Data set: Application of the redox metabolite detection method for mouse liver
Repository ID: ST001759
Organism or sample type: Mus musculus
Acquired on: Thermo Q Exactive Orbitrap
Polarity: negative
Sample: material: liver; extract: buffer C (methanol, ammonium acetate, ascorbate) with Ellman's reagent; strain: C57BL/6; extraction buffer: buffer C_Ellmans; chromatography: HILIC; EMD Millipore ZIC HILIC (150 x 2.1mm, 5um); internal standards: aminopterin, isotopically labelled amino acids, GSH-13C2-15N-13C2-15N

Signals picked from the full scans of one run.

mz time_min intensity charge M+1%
394.908 4.78 5.2e4 - -
106.041 4.78 4.3e4 - -
277.145 4.78 3.9e4 - -
153.992 4.80 2.1e5 - -
147.045 4.80 1.5e5 - -
459.327 4.80 7.1e4 - -
274.998 4.80 6.2e4 - -
74.991 4.80 4.8e4 - -
290.013 4.80 4.4e4 - -
248.973 4.80 3.8e4 - -
270.252 4.80 3.5e4 - -
320.007 4.80 3.4e4 - -
106.996 4.83 2.3e5 - -
104.043 4.83 1.2e5 - -
820.574 4.83 9.6e4 - -
735.176 4.83 6.9e4 - -
122.025 4.83 6.9e4 - -
239.140 4.83 6.3e4 - -
305.212 4.83 6.3e4 - -
113.024 4.83 5.8e4 - -
259.970 4.83 5.4e4 - -
226.009 4.83 3.8e4 - -
166.054 4.85 2.3e5 - -
411.109 4.85 1.0e5 - -
707.145 4.85 8.6e4 - -
239.060 4.85 6.1e4 - -
225.186 4.85 5.6e4 - -
154.996 4.85 4.8e4 - -
394.878 4.85 4.6e4 - -
136.943 4.85 3.5e4 - -
114.936 4.88 1.7e5 - -
196.984 4.88 1.4e5 - -
411.123 4.88 8.4e4 - -
135.045 4.88 7.4e4 - -
607.063 4.88 7.1e4 - -
109.942 4.88 6.5e4 - -
371.066 4.88 4.2e4 - -
99.045 4.88 3.9e4 - -
173.007 4.88 3.7e4 - -
311.296 4.88 3.3e4 - -
265.044 4.90 3.5e5 - -
116.929 4.90 7.8e4 - -
112.040 4.90 5.0e4 - -
102.056 4.90 4.8e4 - -
255.032 4.90 4.6e4 - -
123.994 4.90 4.3e4 - -
174.099 4.93 2.1e5 - -
145.124 4.93 4.7e4 - -
228.979 4.93 4.5e4 - -
298.157 4.93 4.3e4 - -
149.097 4.93 4.3e4 - -
802.933 4.93 3.9e4 - -
257.240 4.93 3.6e4 - -
283.256 4.93 3.5e4 - -
234.158 4.93 3.3e4 - -
353.201 4.95 3.8e4 - -
168.082 4.95 1.6e5 - -
133.945 4.95 1.4e5 - -
297.047 4.95 9.6e4 - -
124.040 4.95 7.1e4 - -
164.989 4.95 5.7e4 - -
229.959 4.95 5.1e4 - -
185.082 4.95 5.1e4 - -
122.036 4.95 5.1e4 - -
74.991 4.95 4.9e4 - -
266.048 4.95 4.4e4 - -
199.098 4.95 4.4e4 - -
170.028 4.95 4.0e4 - -
103.999 4.95 3.8e4 - -
131.071 4.95 3.8e4 - -
461.983 4.95 3.8e4 - -
268.236 4.95 3.3e4 - -
257.963 4.98 7.0e4 - -
146.025 4.98 6.8e4 - -
220.147 4.98 6.7e4 - -
305.037 4.98 6.2e4 - -
105.936 4.98 6.0e4 - -
122.968 4.98 4.6e4 - -
306.058 4.98 4.4e4 - -
287.923 4.98 4.3e4 - -
279.039 4.98 4.2e4 - -
132.929 4.98 3.7e4 - -
154.997 4.98 3.4e4 - -
108.004 4.98 3.4e4 - -
313.165 4.98 3.4e4 - -
223.134 4.98 3.3e4 - -
121.030 5.00 4.1e5 - -
100.986 5.00 2.4e5 - -
140.982 5.00 1.7e5 - -
834.905 5.00 9.8e4 - -
487.132 5.00 5.8e4 - -
328.046 5.00 5.3e4 - -
344.036 5.00 4.6e4 - -
196.011 5.00 4.3e4 - -
532.947 5.00 3.7e4 - -
248.974 5.00 3.4e4 - -
87.996 5.00 3.3e4 - -
127.077 5.00 3.3e4 - -
258.000 5.03 6.1e4 - -
163.062 5.03 4.9e4 - -
241.145 5.03 4.4e4 - -
270.252 5.03 4.1e4 - -
116.960 5.05 6.8e4 - -
103.999 5.05 4.2e4 - -
298.157 5.05 3.5e4 - -
100.040 5.05 3.5e4 - -
201.058 5.08 1.4e5 - -
431.588 5.08 6.2e4 - -
856.889 5.08 5.3e4 - -
114.020 5.08 4.5e4 - -
151.051 5.08 3.5e4 - -
213.186 5.10 1.1e5 - -
394.917 5.10 5.9e4 - -
171.066 5.10 5.6e4 - -
331.000 5.10 4.8e4 - -
382.551 5.10 4.7e4 - -
241.049 5.10 4.5e4 - -
252.110 5.10 4.4e4 - -
297.244 5.10 3.3e4 - -
450.924 5.10 3.3e4 - -
257.993 5.13 1.6e5 - -
224.083 5.13 5.9e4 - -
196.011 5.13 3.6e4 - -
293.177 5.15 2.0e5 - -
425.060 5.15 5.6e4 - -
106.041 5.15 5.4e4 - -
595.011 5.15 4.1e4 - -
598.975 5.17 1.3e5 - -
428.933 5.17 7.6e4 - -
395.016 5.17 6.7e4 - -
395.941 5.17 6.4e4 - -
278.983 5.17 3.6e4 - -
254.698 5.18 1.7e5 - -
160.062 5.18 1.3e5 - -
136.949 5.18 8.4e4 - -
123.056 5.18 6.1e4 - -
225.997 5.18 4.0e4 - -
241.145 5.18 3.9e4 - -
188.940 5.18 3.9e4 - -
183.103 5.18 3.8e4 - -
248.973 5.18 3.5e4 - -
276.988 5.20 4.6e5 - -
394.944 5.20 4.6e5 - -
583.015 5.20 4.4e5 1 41
221.012 5.20 3.2e5 - -
395.000 5.20 2.4e5 - -
321.985 5.20 2.2e5 - -
394.931 5.20 2.2e5 - -
95.980 5.20 2.0e5 - -
187.049 5.20 1.7e5 - -
257.970 5.20 1.5e5 - -
133.087 5.20 1.4e5 - -
395.008 5.20 1.4e5 - -
120.999 5.20 1.4e5 - -
261.150 5.20 1.4e5 1 19
326.188 5.20 1.2e5 1 22
277.996 5.20 1.2e5 - -
309.985 5.20 1.2e5 - -
116.935 5.20 8.9e4 - -
245.982 5.20 8.6e4 - -
582.019 5.20 7.8e4 - -
244.974 5.20 7.2e4 - -
306.967 5.20 7.1e4 - -
395.023 5.20 7.1e4 - -
341.080 5.20 5.7e4 - -
228.979 5.20 5.4e4 - -
395.174 5.20 5.3e4 - -
298.990 5.20 5.3e4 - -
309.280 5.20 5.2e4 - -
109.041 5.20 4.8e4 - -
188.062 5.20 4.8e4 - -
93.009 5.20 4.7e4 - -
168.984 5.20 4.5e4 - -
116.080 5.20 4.4e4 - -
294.181 5.20 4.4e4 - -
273.006 5.20 4.2e4 - -
277.944 5.20 3.9e4 - -
371.066 5.20 3.6e4 - -
599.978 5.20 3.5e4 - -
108.004 5.20 3.5e4 - -
89.047 5.23 1.0e5 - -
239.202 5.23 7.1e4 - -
145.124 5.23 5.8e4 - -
89.013 5.23 4.3e4 - -
117.036 5.23 4.2e4 - -
258.921 5.23 4.0e4 - -
199.038 5.25 2.1e5 - -
71.014 5.25 1.6e5 - -
284.268 5.25 1.2e5 - -
321.986 5.25 9.9e4 - -
394.924 5.25 6.5e4 - -
197.006 5.25 4.8e4 - -
185.118 5.25 3.9e4 - -
339.328 5.25 3.5e4 - -
256.974 5.25 3.2e4 - -
735.177 5.25 3.2e4 - -
189.058 5.28 1.8e5 - -
155.108 5.28 7.0e4 - -
223.029 5.28 6.0e4 - -
182.010 5.28 4.5e4 - -
